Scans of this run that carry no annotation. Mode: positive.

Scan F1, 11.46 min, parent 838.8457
158.964 11
226.949 100
227.964 5
294.938 11
298.025 5
362.923 18
430.900 13
498.897 5
566.882 7
706.636 10

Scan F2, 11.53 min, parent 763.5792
158.961 9
216.910 7
218.914 7
226.916 13
226.949 31
395.156 9
395.236 100
396.240 16
397.245 7
763.580 84

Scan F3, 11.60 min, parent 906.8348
158.962 16
226.951 100
227.950 5
294.928 6
294.949 12
362.927 26
430.917 27
498.904 9

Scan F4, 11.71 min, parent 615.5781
104.972 5
158.961 9
175.027 5
176.059 6
216.931 8
226.951 11
254.982 5
294.941 5
343.208 7
615.578 100

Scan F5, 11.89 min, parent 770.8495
158.963 23
226.949 100
227.958 5
294.936 7
362.922 11

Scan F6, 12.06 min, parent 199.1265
138.061 4
153.037 9
169.078 21
173.033 4
181.066 8
181.113 100
182.075 7
182.117 12
183.112 5

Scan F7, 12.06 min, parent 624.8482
158.961 20
216.918 26
226.951 39
475.995 7
477.995 6
539.941 7
539.997 20
621.934 7
622.027 100
623.026 29

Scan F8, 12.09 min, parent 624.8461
158.960 36
200.953 9
216.922 40
218.921 9
226.952 38
393.976 8
540.007 18
558.033 8
622.032 100
623.026 17

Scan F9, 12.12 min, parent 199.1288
153.050 13
169.047 15
169.079 25
170.100 7
171.074 12
181.079 7
181.114 100
182.071 6
182.118 26
183.119 7

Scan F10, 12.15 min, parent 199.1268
143.065 4
153.026 5
153.053 10
169.044 5
169.078 23
170.086 5
181.117 100
182.117 14

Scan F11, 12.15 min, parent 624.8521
158.965 12
200.954 7
216.924 27
218.914 10
226.949 41
413.977 6
540.008 12
621.908 8
622.028 100
623.034 17

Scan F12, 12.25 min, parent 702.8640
158.963 23
226.950 100
362.924 11
430.913 5

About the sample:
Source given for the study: animalia
Mass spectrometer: maXis
Preparation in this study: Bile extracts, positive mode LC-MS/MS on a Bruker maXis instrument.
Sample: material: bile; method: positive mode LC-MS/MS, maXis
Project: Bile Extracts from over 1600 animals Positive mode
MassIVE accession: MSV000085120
